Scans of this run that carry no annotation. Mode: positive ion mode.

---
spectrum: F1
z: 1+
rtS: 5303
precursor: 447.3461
moz: [85.0171, 99.0268, 141.0323, 148.8933, 289.1059, 307.1660]
abundance: [27, 19, 79, 7, 100, 37]

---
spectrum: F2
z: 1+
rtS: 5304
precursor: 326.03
moz: [122.8672, 138.9677, 146.0795, 180.1971, 182.0285, 214.0311, 215.1299, 218.2554, 240.1869, 244.2563, 247.8703, 265.1472, 266.0381, 267.1292, 268.2337, 270.2066, 279.2406, 281.2540, 282.1122, 283.1863, 289.2928, 291.3428, 297.1024, 307.3259, 308.3677, 309.2923]
abundance: [5, 6, 6, 7, 4, 13, 5, 8, 6, 7, 6, 14, 100, 47, 5, 8, 7, 7, 9, 5, 8, 4, 9, 34, 56, 21]

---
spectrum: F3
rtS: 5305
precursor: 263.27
moz: [132.1383, 205.0062, 220.9751, 222.9767]
abundance: [100, 8, 9, 29]

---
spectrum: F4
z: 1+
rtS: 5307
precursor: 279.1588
moz: [95.0852, 114.8727, 121.1032, 149.0231, 151.0895, 201.0465, 220.0298]
abundance: [34, 19, 27, 100, 24, 69, 23]

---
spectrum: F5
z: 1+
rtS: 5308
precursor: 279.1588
moz: [79.0948, 109.1051, 121.0866, 148.9024, 166.9942, 181.1915, 193.1803, 205.0605, 219.2792, 221.1329, 223.0880, 233.1769, 237.1243, 243.2114, 261.1619, 262.1169]
abundance: [5, 4, 5, 71, 48, 15, 8, 100, 20, 5, 5, 7, 6, 10, 38, 7]

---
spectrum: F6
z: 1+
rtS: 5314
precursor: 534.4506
moz: [221.2012, 229.9984, 309.3219, 312.8656, 349.1685, 361.4365, 370.3064, 377.4215, 395.1568, 418.4912, 447.0561, 449.3648, 452.4708, 461.5238, 464.0652, 474.3503, 475.3765, 476.3492, 488.3216, 489.7771, 492.3417, 494.9538, 498.4461, 499.4978, 504.5341, 516.5239, 517.5492, 526.0383]
abundance: [12, 12, 13, 12, 11, 10, 13, 12, 12, 9, 20, 46, 15, 10, 10, 62, 18, 18, 19, 12, 23, 14, 13, 18, 10, 99, 100, 26]

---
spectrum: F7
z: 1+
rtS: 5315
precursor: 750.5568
moz: [183.9729, 361.2617, 364.2911, 365.3473, 387.3161, 390.2802, 604.7944, 609.7872, 626.6591, 665.5775, 687.6902, 692.8275, 707.6610, 708.6490, 732.5884, 733.7890]
abundance: [6, 34, 25, 5, 10, 100, 6, 6, 57, 7, 6, 6, 10, 7, 30, 7]

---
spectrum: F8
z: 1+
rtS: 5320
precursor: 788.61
moz: [183.9821, 185.0302, 729.6323, 730.6360, 770.7492]
abundance: [100, 6, 44, 8, 15]

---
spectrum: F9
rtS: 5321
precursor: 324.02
moz: [222.9765, 264.0030, 264.9869]
abundance: [19, 44, 100]

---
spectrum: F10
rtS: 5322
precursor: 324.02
moz: [125.1222, 133.0569, 140.1015, 178.9681, 181.1464, 191.1656, 193.0286, 194.2505, 210.1246, 235.2851, 236.0446, 240.2418, 241.9912, 244.8007, 251.1800, 260.9890, 263.9986, 265.0769, 266.1813, 280.0766, 281.2071, 282.1665, 283.1093, 288.2788, 289.3170, 295.3318, 305.3672, 306.2861]
abundance: [6, 5, 4, 30, 14, 8, 4, 13, 9, 9, 9, 6, 7, 7, 10, 24, 100, 74, 45, 5, 11, 15, 14, 7, 24, 13, 42, 83]

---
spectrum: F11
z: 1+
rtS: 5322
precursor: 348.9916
moz: [127.1316, 157.9203, 179.0268, 207.9644, 288.8299, 288.9834, 318.0524]
abundance: [40, 38, 48, 51, 40, 100, 44]

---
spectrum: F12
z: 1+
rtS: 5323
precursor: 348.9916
moz: [133.1213, 136.0186, 177.1372, 195.1025, 196.1318, 197.2292, 205.7823, 221.1204, 222.2823, 249.1841, 267.0673, 273.2635, 288.8888, 291.2407, 306.1988, 313.2506, 321.2944, 331.3958, 332.3525, 333.3816]
abundance: [4, 6, 6, 9, 4, 11, 4, 6, 14, 12, 6, 5, 11, 6, 9, 15, 10, 100, 32, 6]

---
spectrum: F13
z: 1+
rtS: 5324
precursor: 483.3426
moz: [171.0346, 193.1594, 239.1459, 255.0915, 295.2738, 297.2449, 301.2838, 329.2496, 330.1710, 343.3613, 344.2520, 351.3752, 352.2882, 377.0826, 395.4210, 399.4370, 405.2420, 409.2596, 423.3307, 424.1579, 425.3355, 436.4490, 445.0031, 447.2434, 453.9446, 465.4544, 466.2939, 467.2511]
abundance: [7, 9, 13, 10, 8, 9, 19, 12, 8, 11, 9, 9, 11, 8, 11, 10, 8, 23, 42, 20, 46, 13, 8, 16, 9, 100, 44, 19]

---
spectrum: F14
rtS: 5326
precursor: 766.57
moz: [183.9826, 493.5262, 495.4951, 521.5312, 526.4504, 625.5714, 706.6840, 707.6046, 708.6368, 723.6799, 748.7443, 749.6250]
abundance: [55, 4, 6, 7, 7, 69, 5, 100, 13, 10, 10, 19]

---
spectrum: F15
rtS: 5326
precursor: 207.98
moz: [147.0808, 150.0087, 166.0860, 190.1236, 190.1575]
abundance: [49, 49, 100, 59, 56]

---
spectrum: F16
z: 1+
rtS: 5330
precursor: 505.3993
moz: [177.1005, 235.2255, 237.2379, 256.1649, 289.2851, 344.9007, 367.4476, 377.2816, 385.3730, 419.6645, 420.3783, 421.0544, 425.1846, 431.6613, 445.4073, 446.4308, 447.4183, 453.9953, 462.3365, 470.5465, 473.3359, 487.4726, 488.4324, 489.2595, 490.2855, 493.4562, 496.3685, 497.0748]
abundance: [7, 14, 13, 10, 10, 9, 8, 7, 8, 9, 15, 8, 10, 19, 62, 17, 42, 9, 10, 9, 12, 100, 44, 7, 11, 11, 13, 48]

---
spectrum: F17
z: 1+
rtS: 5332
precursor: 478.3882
moz: [178.9862, 249.0958, 297.1265, 308.3520, 337.0758, 346.4254, 347.2689, 348.8916, 371.3485, 372.2242, 373.1881, 396.3436, 397.2664, 407.3599, 410.0913, 411.4033, 418.3490, 419.3982, 420.3787, 421.4227, 433.1163, 434.6705, 435.2813, 442.4896, 443.3983, 460.4193, 461.4193, 469.9520]
abundance: [8, 8, 10, 8, 19, 11, 9, 14, 8, 8, 11, 11, 17, 10, 9, 9, 38, 21, 22, 14, 17, 10, 12, 26, 12, 100, 70, 26]

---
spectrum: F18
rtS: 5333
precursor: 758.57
moz: [183.9683, 699.6015, 740.8464]
abundance: [100, 10, 6]

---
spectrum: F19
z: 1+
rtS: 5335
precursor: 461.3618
moz: [99.1137, 113.0573, 141.1200, 149.0374, 167.0862, 189.1519, 195.1733, 197.1424, 289.1577, 303.2894, 307.2617, 321.3757, 336.1493, 355.2473, 376.2721, 401.3922, 403.3839, 417.3502, 419.4578, 429.4156, 432.3144, 443.4380, 444.4800, 445.4826, 452.9608]
abundance: [39, 4, 75, 10, 5, 4, 7, 6, 100, 64, 47, 28, 6, 12, 12, 20, 28, 9, 7, 5, 4, 66, 21, 5, 13]

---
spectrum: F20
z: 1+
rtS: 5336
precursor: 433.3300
moz: [99.1084, 127.0780, 141.1352, 149.1029, 171.0978, 208.9978, 211.0903, 269.2711, 275.2862, 289.1576, 293.1970, 307.2526, 319.1300, 321.0392, 323.0896, 333.3167, 345.3600, 348.3188, 351.2968, 373.1416, 374.2435, 375.2268, 376.2594, 391.3594, 415.4338, 416.3858, 417.3819, 425.0167]
abundance: [18, 79, 71, 18, 6, 12, 12, 11, 99, 100, 44, 52, 8, 28, 28, 6, 8, 6, 6, 34, 15, 47, 6, 23, 82, 98, 7, 23]

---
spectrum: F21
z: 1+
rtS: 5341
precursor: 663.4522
moz: [439.2029, 495.2652, 551.3277, 607.3898]
abundance: [12, 100, 68, 19]

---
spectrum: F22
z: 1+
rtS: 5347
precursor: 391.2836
moz: [71.0371, 113.0531, 149.0007, 167.0105, 261.1552, 279.1683]
abundance: [13, 28, 100, 20, 15, 97]

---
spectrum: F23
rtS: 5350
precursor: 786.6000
moz: [183.9803, 645.6791, 726.6049, 727.6127, 743.5535, 768.8484]
abundance: [100, 4, 4, 7, 4, 4]

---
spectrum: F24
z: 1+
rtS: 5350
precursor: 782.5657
moz: [146.9817, 184.0731, 577.5182, 599.4991, 723.4854]
abundance: [25, 100, 12, 17, 4]

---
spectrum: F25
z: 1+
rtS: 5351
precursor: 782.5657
moz: [183.9844, 537.5242, 599.5837, 722.8984, 723.6016, 724.6650]
abundance: [15, 4, 17, 6, 100, 5]

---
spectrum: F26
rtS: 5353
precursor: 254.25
moz: [113.1552, 123.1067, 141.1237, 148.1582, 150.1322, 170.1963, 171.1886, 173.0703, 176.1452, 177.1807, 178.1143, 181.1686, 182.1128, 184.1512, 187.0237, 194.1809, 207.1717, 208.1948, 209.1346, 212.1529, 213.1958, 219.1709, 226.0840, 227.0811, 236.2834, 237.2164]
abundance: [9, 26, 9, 7, 7, 15, 6, 15, 6, 19, 5, 6, 6, 4, 20, 45, 7, 13, 17, 18, 21, 8, 31, 6, 100, 37]

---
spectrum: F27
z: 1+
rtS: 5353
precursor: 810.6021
moz: [146.9818, 184.0732, 605.5504, 626.5824, 627.5260, 627.5941, 750.5781, 751.6025]
abundance: [22, 100, 8, 16, 12, 12, 5, 4]

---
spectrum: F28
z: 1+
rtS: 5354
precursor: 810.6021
moz: [183.9847, 537.5498, 551.5295, 627.6384, 750.6342, 751.6407, 752.5815]
abundance: [11, 10, 5, 16, 24, 100, 15]

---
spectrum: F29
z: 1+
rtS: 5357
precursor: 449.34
moz: [95.0842, 124.9366, 138.0000, 149.0241, 161.9998, 179.0267, 266.9843, 391.2219, 410.3284, 413.9981, 414.1823]
abundance: [43, 46, 100, 91, 52, 77, 46, 51, 46, 44, 40]

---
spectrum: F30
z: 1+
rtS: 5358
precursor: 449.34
moz: [99.0285, 100.0898, 141.1076, 142.1576, 205.1733, 289.1747, 290.2776, 291.2305, 307.3486, 308.3107, 309.2970, 329.3177, 333.3971, 345.3034, 353.3661, 368.3717, 389.3378, 390.2343, 391.2643, 407.2951, 411.0976, 413.4784, 414.3535, 421.4417, 431.3865, 432.4605, 433.2562]
abundance: [11, 7, 35, 44, 6, 13, 38, 25, 5, 5, 7, 10, 4, 10, 8, 7, 49, 5, 20, 8, 9, 6, 4, 4, 100, 19, 6]

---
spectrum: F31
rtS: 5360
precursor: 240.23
moz: [69.0295, 83.0986, 113.9381, 134.1063, 137.0267, 150.0291, 151.0840, 155.1672, 163.2092, 169.1919, 180.9952, 181.9911, 194.1909, 195.1077, 196.0918, 196.9731, 200.0333, 204.1396, 222.2759, 223.1469]
abundance: [8, 7, 8, 4, 10, 15, 4, 15, 9, 9, 100, 55, 8, 9, 6, 8, 20, 10, 55, 52]

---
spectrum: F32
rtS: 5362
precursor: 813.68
moz: [183.9976, 673.6324, 753.6274, 754.6108, 755.6051, 756.8074, 771.5416, 795.9103, 796.8578]
abundance: [100, 7, 9, 21, 19, 4, 10, 24, 5]

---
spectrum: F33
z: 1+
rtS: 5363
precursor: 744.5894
moz: [184.0256, 504.4891, 603.6557, 659.3913, 708.9178, 726.7532, 727.6519]
abundance: [100, 7, 83, 4, 4, 15, 9]

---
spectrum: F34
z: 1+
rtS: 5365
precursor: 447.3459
moz: [85.0425, 99.0247, 141.0370, 148.9616, 289.1489, 307.1689]
abundance: [28, 22, 87, 6, 100, 38]

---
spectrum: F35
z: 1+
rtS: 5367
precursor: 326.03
moz: [100.1324, 124.0426, 125.0556, 141.1411, 150.0527, 182.1330, 189.1222, 222.2263, 227.2390, 263.2471, 265.2947, 266.1555, 267.1004, 268.2144, 290.3266, 308.3543, 309.2691]
abundance: [5, 4, 4, 4, 4, 4, 6, 5, 11, 6, 26, 100, 42, 20, 10, 40, 16]

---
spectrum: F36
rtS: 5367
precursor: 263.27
moz: [132.1384, 205.0063, 220.9753, 222.9767]
abundance: [100, 7, 9, 35]

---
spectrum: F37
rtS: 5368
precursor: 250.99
moz: [223.9768, 241.9875, 250.9877]
abundance: [19, 86, 100]

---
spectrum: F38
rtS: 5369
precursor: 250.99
moz: [123.1472, 134.1470, 139.0240, 175.1228, 191.2232, 201.1444, 205.1049, 207.2584, 209.1540, 215.1101, 223.1394, 233.2349, 234.0746]
abundance: [17, 7, 6, 16, 13, 5, 18, 6, 54, 19, 17, 100, 8]

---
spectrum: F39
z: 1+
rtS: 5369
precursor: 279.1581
moz: [107.0856, 118.1594, 123.0790, 137.0960, 149.0228, 201.0455, 211.1337, 227.1630, 265.0177, 275.1075]
abundance: [32, 28, 26, 34, 100, 96, 31, 25, 29, 31]

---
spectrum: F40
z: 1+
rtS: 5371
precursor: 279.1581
moz: [133.0672, 149.0088, 167.0268, 167.9471, 195.1642, 205.1023, 217.2047, 235.1775, 251.2372, 261.2978, 262.2282]
abundance: [6, 28, 57, 6, 7, 100, 5, 6, 10, 49, 5]

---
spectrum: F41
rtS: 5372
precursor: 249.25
moz: [118.0627, 132.0922, 161.0986, 176.1669, 231.2601]
abundance: [32, 100, 6, 7, 11]

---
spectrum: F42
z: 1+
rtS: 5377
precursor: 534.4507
moz: [295.2816, 312.3579, 329.3223, 333.3523, 334.4075, 360.4185, 371.2660, 376.2035, 433.2818, 434.1994, 446.6891, 449.1168, 450.1361, 453.4858, 459.3325, 474.4308, 475.3693, 476.3642, 488.4142, 489.4819, 490.6880, 492.4024, 498.8387, 499.4483, 508.6184, 516.5040, 517.4667, 525.7499]
abundance: [6, 7, 6, 10, 9, 8, 6, 7, 14, 11, 8, 18, 12, 7, 6, 58, 31, 42, 8, 7, 11, 14, 25, 7, 7, 94, 100, 37]

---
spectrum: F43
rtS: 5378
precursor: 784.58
moz: [184.0127, 601.6953, 643.7036, 724.6754, 725.6352, 726.4968, 766.7423, 767.8592]
abundance: [100, 20, 4, 7, 95, 12, 12, 8]

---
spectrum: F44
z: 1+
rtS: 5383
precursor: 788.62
moz: [184.0050, 185.0260, 647.6368, 729.6064, 730.6199, 770.6844, 771.6912]
abundance: [100, 5, 6, 50, 7, 10, 5]

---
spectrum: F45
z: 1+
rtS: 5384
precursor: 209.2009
moz: [54.9957, 95.1290, 113.1157, 121.1274, 125.1483, 149.1504, 151.0738, 163.1737, 167.2175, 181.0967, 182.2029, 191.1223, 191.8017]
abundance: [4, 5, 5, 14, 4, 37, 22, 11, 9, 12, 39, 100, 5]

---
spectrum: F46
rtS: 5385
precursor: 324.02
moz: [222.9767, 264.0032, 264.9871]
abundance: [18, 47, 100]

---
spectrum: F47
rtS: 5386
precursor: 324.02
moz: [137.0277, 165.2148, 179.0826, 180.0851, 181.1041, 195.1714, 198.2029, 205.1579, 239.0117, 242.2287, 248.2104, 249.9874, 252.1991, 253.2365, 260.3048, 261.1896, 263.2769, 264.0387, 265.0326, 266.1618, 267.0737, 279.3039, 282.2829, 287.2511, 288.2924, 295.3544, 305.3369, 307.1425]
abundance: [10, 18, 18, 7, 12, 11, 6, 10, 11, 9, 9, 6, 8, 6, 21, 13, 18, 64, 100, 19, 7, 11, 11, 14, 10, 8, 55, 19]

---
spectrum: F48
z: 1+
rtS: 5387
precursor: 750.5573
moz: [184.0899, 359.3784, 361.3909, 364.3686, 387.3917, 390.3395, 479.6560, 609.7905, 626.7331, 665.5779, 690.6262, 707.7430, 715.7611, 732.6586, 733.8210]
abundance: [6, 4, 22, 36, 12, 100, 5, 8, 64, 5, 10, 12, 7, 38, 6]

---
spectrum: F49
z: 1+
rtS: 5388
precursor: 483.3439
moz: [161.8259, 171.0816, 228.2540, 237.1662, 301.1284, 311.3507, 329.2908, 339.3087, 343.3325, 352.3121, 353.2283, 367.2850, 371.2560, 381.4228, 383.3004, 395.4032, 399.3641, 401.2155, 423.4782, 425.2484, 436.4327, 441.5380, 447.3936, 464.7872, 465.4231, 466.3849, 467.3215, 475.4703]
abundance: [10, 14, 10, 13, 9, 13, 19, 10, 15, 15, 9, 13, 12, 10, 10, 13, 20, 28, 61, 25, 13, 12, 18, 14, 100, 79, 22, 28]

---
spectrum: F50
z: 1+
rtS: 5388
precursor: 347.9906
moz: [144.0500, 288.9854]
abundance: [40, 100]

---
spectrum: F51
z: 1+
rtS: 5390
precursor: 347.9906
moz: [81.0366, 109.1207, 117.9778, 161.1193, 195.1130, 233.9194, 247.2617, 252.2538, 264.2215, 288.3185, 289.1455, 290.2200, 291.0943, 307.2882, 313.3347, 317.3603, 331.2022, 332.0449, 340.3604]
abundance: [7, 5, 4, 5, 7, 6, 6, 4, 5, 4, 16, 5, 10, 16, 9, 6, 100, 4, 11]

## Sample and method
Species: Papio anubis
MS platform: LTQ Orbitrap Velos (Thermo Scientific)
Material: fetal cardiac tissue
Project: MetaboLights MTBLS426 - GNPS Sexual dimorphism in the fetal cardiac response to maternal nutrient restriction.
Repository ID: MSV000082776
